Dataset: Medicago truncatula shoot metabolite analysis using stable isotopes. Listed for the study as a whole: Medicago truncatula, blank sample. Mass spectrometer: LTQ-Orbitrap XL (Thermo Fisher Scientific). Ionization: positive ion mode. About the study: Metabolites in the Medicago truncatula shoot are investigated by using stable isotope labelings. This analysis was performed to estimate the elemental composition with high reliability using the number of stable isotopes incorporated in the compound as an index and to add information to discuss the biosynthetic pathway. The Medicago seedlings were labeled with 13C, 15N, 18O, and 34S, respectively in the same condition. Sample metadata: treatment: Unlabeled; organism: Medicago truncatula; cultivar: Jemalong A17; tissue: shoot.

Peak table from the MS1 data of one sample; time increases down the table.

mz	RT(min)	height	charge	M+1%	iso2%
135.102	17.95	8.4e5	1	7	-
406.135	17.98	7.7e5	1	17	-
353.135	18.01	7.8e5	1	18	-
264.108	18.04	8.7e5	1	11	-
277.166	18.07	3.9e6	1	16	1
326.145	18.32	1.1e6	1	13	-
399.177	18.39	1.3e6	-	-	-
433.135	18.42	3.1e6	1	19	2
455.117	18.42	8.0e5	1	20	-
342.176	18.46	8.4e5	1	15	-
319.152	18.60	1.7e6	1	15	-
340.161	18.64	2.3e6	1	14	-
312.166	18.77	3.4e6	1	13	1
295.139	18.77	1.5e6	1	13	-
317.121	18.77	1.4e6	1	13	-
400.182	18.91	1.4e6	1	17	-
434.203	18.91	1.1e6	1	22	2
428.213	18.91	8.0e5	1	17	-
405.137	18.91	7.5e5	1	17	-
422.239	18.94	2.0e6	1	20	-
887.244	19.03	3.4e6	1	38	11
236.045	19.03	1.3e6	2	22	-
433.145	19.03	7.7e5	1	19	-
433.125	19.03	7.7e5	1	17	-
452.108	19.03	7.0e5	2	38	-
433.135	19.06	6.3e7	1	21	3
455.117	19.06	8.8e6	1	21	2
865.262	19.06	4.3e6	1	41	12
478.193	19.06	3.1e6	1	23	2
882.289	19.06	2.2e6	1	43	10
127.039	19.06	1.7e6	1	6	-
772.288	19.06	1.5e6	1	36	9
155.155	19.06	1.0e6	1	13	-
397.108	19.06	9.2e5	2	39	-
755.262	19.06	8.7e5	1	36	8
340.161	19.08	1.1e7	1	14	2
662.288	19.08	3.0e6	1	28	5
345.116	19.08	2.0e6	1	13	1
249.061	19.08	1.0e6	1	9	-
667.243	19.08	8.8e5	1	26	5
368.192	19.08	8.5e5	1	18	-
344.134	19.11	9.3e5	1	16	-
439.218	19.14	2.3e6	1	19	-
216.087	19.20	9.5e5	1	9	-
277.166	19.27	2.4e6	1	16	-
409.161	19.30	7.1e5	1	21	20
510.255	19.60	8.6e5	1	25	-
364.124	19.71	2.3e6	1	17	-
406.244	19.71	7.1e5	1	22	-
374.145	19.78	1.7e6	1	17	-
302.124	19.89	1.6e6	1	14	-
319.150	19.89	7.5e5	1	14	-
406.208	19.96	2.4e6	1	20	-
227.128	19.96	1.2e6	1	13	-
411.163	19.96	7.9e5	1	19	-
434.203	20.02	2.2e6	1	21	-
435.187	20.06	9.3e5	1	22	-
307.093	20.16	3.9e6	1	16	1
406.244	20.18	8.4e6	1	21	1
209.154	20.18	7.9e6	1	15	1
411.200	20.18	1.9e6	1	19	-
434.276	20.18	1.8e6	1	24	-
227.164	20.18	1.7e6	1	13	-
794.455	20.18	1.2e6	1	39	11
389.218	20.18	1.1e6	1	20	-
340.161	20.24	2.1e6	1	15	1
393.166	20.27	7.8e5	1	20	-
387.202	20.30	7.8e6	1	22	1
225.149	20.30	2.5e6	1	14	-
409.184	20.30	1.3e6	1	20	-
432.260	20.30	1.0e6	1	23	-
207.138	20.30	7.8e5	1	14	-
340.161	20.62	7.6e5	1	12	-
607.130	20.66	1.6e6	1	29	-
508.240	20.69	1.5e6	1	25	-
370.171	20.73	1.1e6	1	16	-
335.134	20.73	8.5e5	1	13	-
395.192	20.84	1.3e6	1	18	-
281.160	20.91	3.3e6	1	13	1
326.218	20.91	2.4e6	1	16	-
298.187	20.91	2.2e6	1	13	1
119.107	20.91	1.4e6	1	6	-
303.142	20.91	1.4e6	1	15	-
390.140	20.94	9.1e5	1	18	-
238.071	20.98	7.1e5	1	13	-
345.145	21.05	1.7e6	1	20	-
352.233	21.19	2.7e6	1	18	-
307.176	21.19	1.7e6	1	15	-
324.202	21.19	8.4e5	1	16	-
145.123	21.19	7.0e5	1	9	-
340.161	21.29	5.1e6	1	15	1
345.116	21.29	1.3e6	1	15	-
681.278	21.33	4.3e6	1	37	8
514.220	21.39	7.7e5	1	28	-
352.234	21.47	2.2e6	1	18	-
307.176	21.47	1.3e6	1	15	-
445.135	21.47	1.1e6	1	23	-
475.146	21.47	7.2e5	1	21	-
473.203	21.54	1.4e6	1	24	3
490.229	21.58	7.1e5	1	25	-
403.208	21.62	8.5e5	1	18	-
385.186	21.64	2.0e6	1	20	-
332.153	21.64	9.7e5	1	15	-
492.245	21.70	3.4e7	1	25	4
966.456	21.70	1.4e7	1	50	15
520.276	21.70	6.4e6	1	27	4
497.200	21.70	6.0e6	1	25	3
475.218	21.70	4.4e6	1	25	3
457.208	21.70	2.1e6	1	23	2
107.384	21.70	8.2e5	-	-	-
384.187	21.70	8.1e5	-	-	-
209.154	21.73	1.5e7	1	15	1
971.411	21.73	2.7e6	1	53	16
257.086	21.73	1.7e6	2	24	-
494.192	21.73	1.3e6	2	48	-
731.298	21.73	7.1e5	2	82	-
352.161	21.85	1.5e6	1	16	1
393.176	21.92	4.8e6	1	18	1
415.158	21.92	1.1e6	1	18	-
410.203	21.92	1.0e6	1	18	-
249.061	21.92	8.4e5	1	10	-
375.166	21.92	8.2e5	1	19	-
133.061	21.99	7.6e5	1	5	-
252.087	22.03	3.4e6	1	13	1
473.202	22.06	1.3e6	1	24	-
624.287	22.09	3.7e6	1	28	6
360.129	22.09	1.9e6	1	18	-
468.245	22.16	9.0e5	1	19	-
418.208	22.19	2.2e6	1	21	-
383.171	22.19	7.4e5	1	24	-
370.244	22.23	2.5e6	1	17	-
342.213	22.23	7.9e5	1	18	-
333.167	22.26	1.1e6	1	18	-
321.145	22.29	2.2e6	1	17	-
295.093	22.36	8.9e5	1	16	-
431.098	22.39	1.6e6	1	26	-
616.282	22.54	1.9e6	1	29	-
492.245	22.54	1.4e6	1	22	-
503.249	22.61	7.0e6	1	26	4
525.231	22.61	9.5e5	1	27	-
548.307	22.61	7.8e5	1	29	-
431.098	22.68	1.8e6	1	23	-
476.192	22.68	7.5e5	1	27	-
417.174	22.74	8.3e5	1	17	-
395.192	22.78	3.8e6	1	19	1
412.218	22.78	2.3e6	1	19	2
377.181	22.78	7.9e5	1	17	-
374.145	22.81	2.0e6	1	17	-
384.187	22.81	1.6e6	1	16	-
321.145	22.81	1.3e6	1	18	-
367.160	22.81	1.2e6	1	16	-
623.125	22.88	2.3e6	1	29	6
697.273	22.95	9.0e5	1	37	8
505.265	23.02	3.9e6	1	26	4
393.176	23.10	1.5e6	1	19	-
410.203	23.10	1.2e6	1	19	-
438.234	23.10	8.8e5	1	19	-
183.186	23.24	2.5e6	1	11	-
252.087	23.24	8.2e5	1	15	-
412.218	23.29	7.9e6	1	20	1
389.143	23.29	4.6e6	1	17	2
349.150	23.29	3.2e6	1	17	2
231.050	23.29	2.2e6	1	9	-
733.314	23.29	1.3e6	1	32	7
331.139	23.29	1.0e6	1	16	-
203.057	23.29	9.4e5	2	15	-
384.187	23.32	2.5e7	1	17	1
367.161	23.32	5.6e6	1	16	1
750.341	23.32	3.0e6	1	35	8
145.123	23.39	9.0e5	1	9	-
542.214	23.42	1.8e6	1	29	4
410.203	23.44	1.8e7	1	20	2
393.176	23.44	1.1e7	1	19	2
438.234	23.44	8.1e6	1	23	2
415.158	23.44	4.1e6	1	20	1
375.166	23.44	9.1e5	1	21	-
802.372	23.44	8.8e5	1	39	9
216.065	23.44	8.7e5	2	17	-
476.192	23.47	9.1e5	1	27	-
471.187	23.49	1.6e6	1	22	2
393.176	23.67	1.5e7	1	19	1
802.372	23.67	1.3e6	1	35	9
145.123	23.67	1.2e6	1	9	-
410.203	23.69	1.5e7	1	19	2
438.234	23.69	7.9e6	1	20	2
415.158	23.69	3.9e6	1	19	2
375.166	23.69	8.4e5	1	18	-
783.178	23.85	1.9e6	1	41	12
436.218	23.92	1.9e6	1	22	-
371.207	23.92	1.1e6	1	21	-
450.198	23.92	7.7e5	1	22	-
305.150	24.00	1.5e6	1	17	-
695.293	24.06	3.7e6	1	37	7
410.229	24.06	1.2e6	1	22	-
365.171	24.06	1.1e6	1	18	-
419.192	24.13	8.1e5	1	19	-
554.188	24.17	9.1e5	1	26	19
291.098	24.26	8.2e6	1	16	1
562.193	24.26	9.0e5	1	30	5
975.205	24.30	1.7e6	1	49	16
490.229	24.30	7.4e5	1	27	-
945.194	24.33	9.4e5	1	50	15
458.239	24.49	9.1e5	1	23	-
504.281	24.60	1.3e6	1	29	3
476.250	24.63	6.4e6	1	24	3
388.161	24.63	2.7e6	1	18	-
481.205	24.63	1.2e6	1	23	3
175.148	24.63	8.3e5	1	14	-
289.165	24.73	1.6e6	1	16	-
306.191	24.73	1.1e6	1	16	-
1108.555	24.80	8.8e5	1	55	21
1253.581	24.96	1.1e6	1	68	28
526.219	25.00	3.1e6	1	30	4
1385.623	25.00	2.1e6	1	69	28
1402.649	25.00	1.8e6	1	73	31
712.289	25.00	1.3e6	2	73	-
586.204	25.04	7.7e5	1	32	-
488.271	25.15	7.4e6	1	23	3
516.302	25.15	1.6e6	1	24	-
493.226	25.15	7.4e5	1	22	-
476.250	25.22	1.1e6	1	23	-
1121.575	25.26	1.2e6	1	60	20
1416.630	25.33	9.5e5	1	73	33
457.207	25.37	9.1e6	1	25	3
502.265	25.37	2.3e6	1	28	4
474.234	25.37	7.9e5	1	22	-
479.190	25.37	7.5e5	1	25	-
440.250	25.37	7.0e5	1	22	-
1253.581	25.40	1.9e6	1	65	26
1270.608	25.40	1.5e6	1	64	24
1298.640	25.40	7.2e5	1	70	29
1385.624	25.48	1.1e6	1	74	31
1402.650	25.52	1.7e6	1	73	28
1121.539	25.52	1.2e6	1	60	21
1138.565	25.52	9.5e5	1	62	23
712.289	25.52	8.1e5	2	71	-
829.183	25.60	2.4e6	1	45	11
1284.588	25.63	8.6e5	1	65	23
1253.581	25.75	2.9e6	1	100	47
1270.607	25.75	2.6e6	1	67	26
1298.639	25.75	8.7e5	1	71	26
646.268	25.75	7.9e5	2	66	-
459.223	25.83	1.9e6	1	24	-
769.162	25.86	2.5e6	1	43	10
1152.545	25.86	1.0e6	1	61	20
844.231	25.86	8.8e5	1	40	11
799.172	25.89	8.7e6	1	41	12
502.287	25.89	1.3e6	1	22	44
1240.597	25.96	2.3e6	1	64	22
1223.571	25.96	9.4e5	1	57	25
1091.528	25.96	8.1e5	1	52	20
1268.629	25.96	7.6e5	1	65	-
1138.565	26.00	2.2e6	1	59	20
1121.539	26.00	1.4e6	-	-	-
1261.586	26.00	1.2e6	1	68	27
631.297	26.00	9.1e5	2	71	-
392.192	26.04	4.1e6	1	19	-
375.165	26.04	1.7e6	1	19	-
420.223	26.04	1.2e6	1	22	-
397.147	26.04	7.1e5	1	21	-
1122.534	26.11	5.1e6	1	58	20
1150.565	26.11	1.6e6	1	56	20
973.465	26.11	9.6e5	1	49	17
1105.508	26.11	9.3e5	1	55	20
417.130	26.15	8.5e5	1	20	-
426.234	26.18	1.1e6	1	21	-
409.207	26.18	1.0e6	1	19	-
1108.555	26.30	1.0e7	1	54	20
1091.528	26.30	6.5e6	1	56	20
959.486	26.30	3.9e6	1	54	18
1136.586	26.30	3.4e6	1	59	20
565.241	26.30	1.3e6	2	59	-
813.428	26.30	1.0e6	1	45	11
827.444	26.30	8.6e5	1	47	-
797.433	26.30	7.1e5	-	-	-
1113.511	26.34	9.8e5	1	55	16
990.492	26.41	2.5e6	1	56	17
1018.523	26.41	7.4e5	1	50	16
769.162	26.53	9.4e5	1	40	10
976.512	26.61	7.3e6	1	51	17
959.486	26.61	5.6e6	1	52	16
519.333	26.61	2.3e6	1	33	5
1004.544	26.61	2.0e6	1	52	16
827.444	26.61	1.2e6	1	46	12
797.433	26.61	9.3e5	1	44	-
981.468	26.61	9.2e5	1	52	15
473.327	26.61	8.7e5	1	30	3
665.391	26.61	8.5e5	1	40	7
799.173	26.76	2.3e6	1	41	10
1004.508	26.83	3.5e6	1	52	17
987.481	26.83	1.8e6	1	51	15
1032.539	26.83	1.0e6	1	60	18
478.193	26.99	2.4e6	1	24	2
506.224	26.99	7.5e5	1	25	-
647.272	27.06	8.6e5	1	36	7
500.271	27.16	1.4e7	1	23	4
528.302	27.16	8.7e6	1	25	4
505.227	27.16	2.7e6	-	-	-
483.245	27.16	1.2e6	1	21	-
982.509	27.16	8.9e5	1	45	15
1105.545	27.22	8.9e5	1	56	20
975.517	27.28	1.4e6	1	56	18
588.287	27.31	1.4e7	1	27	6
616.318	27.31	4.3e6	1	29	5
593.243	27.31	1.6e6	1	26	4
1158.541	27.31	8.3e5	1	49	-
547.146	27.34	1.3e6	1	30	-
582.183	27.34	8.8e5	1	33	5
252.217	27.44	2.5e6	1	13	-
574.272	27.44	2.3e6	1	26	4
483.244	27.48	1.3e6	1	21	2
1238.581	27.51	5.2e6	1	63	24
1266.613	27.51	1.1e6	1	64	27
1089.513	27.51	1.0e6	1	57	20
1221.555	27.51	9.2e5	1	65	27
630.255	27.51	7.1e5	2	61	-
498.255	27.59	7.4e5	1	21	-
1224.602	27.63	1.2e6	1	61	23
528.303	27.78	2.8e6	1	26	4
500.271	27.78	1.9e6	1	24	3
778.408	27.89	1.5e6	1	36	9
1134.570	27.96	1.0e7	1	61	22
1106.539	27.96	3.1e6	1	58	20
1111.495	27.96	1.0e6	1	56	18
886.481	28.03	8.2e5	1	47	13
1120.592	28.11	1.4e6	1	62	21
1092.561	28.11	8.2e5	1	56	17
514.287	28.14	4.2e6	1	25	3
486.256	28.14	1.9e6	1	23	-
491.211	28.14	7.0e5	1	22	-
469.229	28.18	8.9e5	1	22	-
571.312	28.25	4.3e6	1	33	6
634.381	28.25	2.3e6	1	35	7
606.350	28.25	1.0e6	1	33	7
974.497	28.29	6.1e6	1	52	18
1002.528	28.29	5.2e6	1	53	17
503.338	28.29	2.1e6	1	33	5
457.332	28.29	2.0e6	1	32	5
679.370	28.29	1.9e6	1	41	9
957.471	28.29	1.7e6	1	49	16
825.428	28.29	1.3e6	1	48	12
979.453	28.29	1.1e6	1	49	18
960.518	28.40	7.5e5	1	53	16
973.502	28.43	2.6e6	-	-	-
1002.492	28.55	1.5e6	1	53	16
985.466	28.55	1.3e6	1	53	17
959.523	28.59	8.8e5	-	-	-
836.377	28.71	1.9e6	1	38	11
552.209	28.86	1.2e6	1	28	5
661.289	28.91	3.0e6	1	38	8
442.229	28.96	4.6e7	1	21	3
470.261	28.96	1.8e7	1	22	3
447.185	28.96	9.3e6	1	19	2
866.425	28.96	5.3e6	1	41	10
351.129	28.96	2.2e6	1	16	-
249.061	28.96	2.0e6	1	9	2
849.398	28.96	1.9e6	1	38	9
369.140	28.96	1.6e6	1	13	-
425.203	28.96	9.8e5	1	17	-
231.050	28.96	8.8e5	1	8	-
247.045	28.96	8.6e5	1	9	-
444.176	28.96	8.4e5	2	40	-
656.274	28.96	8.3e5	2	68	-
317.124	28.96	7.8e5	1	14	-
894.457	28.96	7.4e5	1	42	11
463.159	28.98	8.9e5	1	21	9
469.229	29.21	1.2e6	1	21	-
486.255	29.21	1.2e6	1	22	-
514.287	29.21	7.4e5	1	24	-
470.260	29.28	1.7e6	1	22	-
1117.545	29.39	7.6e5	1	61	21
264.233	29.46	4.8e6	1	18	-
374.182	29.56	1.2e6	1	18	-
442.229	29.63	8.8e5	1	18	-
171.149	29.95	8.2e5	1	10	-
552.199	30.30	1.8e6	1	31	5
1099.533	30.34	1.8e6	1	62	22
780.439	30.34	7.7e5	1	41	8
959.523	30.38	4.1e6	1	53	17
396.224	30.46	1.5e6	1	19	-
882.471	30.60	8.4e5	1	43	12
926.497	30.68	8.2e5	1	48	12
953.475	31.18	9.7e5	1	53	17
470.260	31.40	7.3e6	1	22	3
475.216	31.40	1.2e6	1	20	-
498.292	31.40	1.1e6	1	25	-
470.260	31.72	1.8e7	1	22	3
498.292	31.72	2.8e6	1	24	3
475.216	31.72	2.7e6	1	23	3
922.487	31.72	1.5e6	1	49	12
345.155	31.72	7.8e5	1	18	-
514.287	31.95	7.3e5	1	25	-
482.261	31.99	1.9e6	1	23	3
470.260	32.23	2.3e6	1	23	2
482.261	32.38	1.5e6	1	23	-
484.276	32.54	3.6e7	1	24	4
512.307	32.54	7.7e6	1	26	3
950.518	32.54	4.3e6	1	49	14
489.232	32.54	4.1e6	1	23	3
955.474	32.54	7.4e5	1	49	15
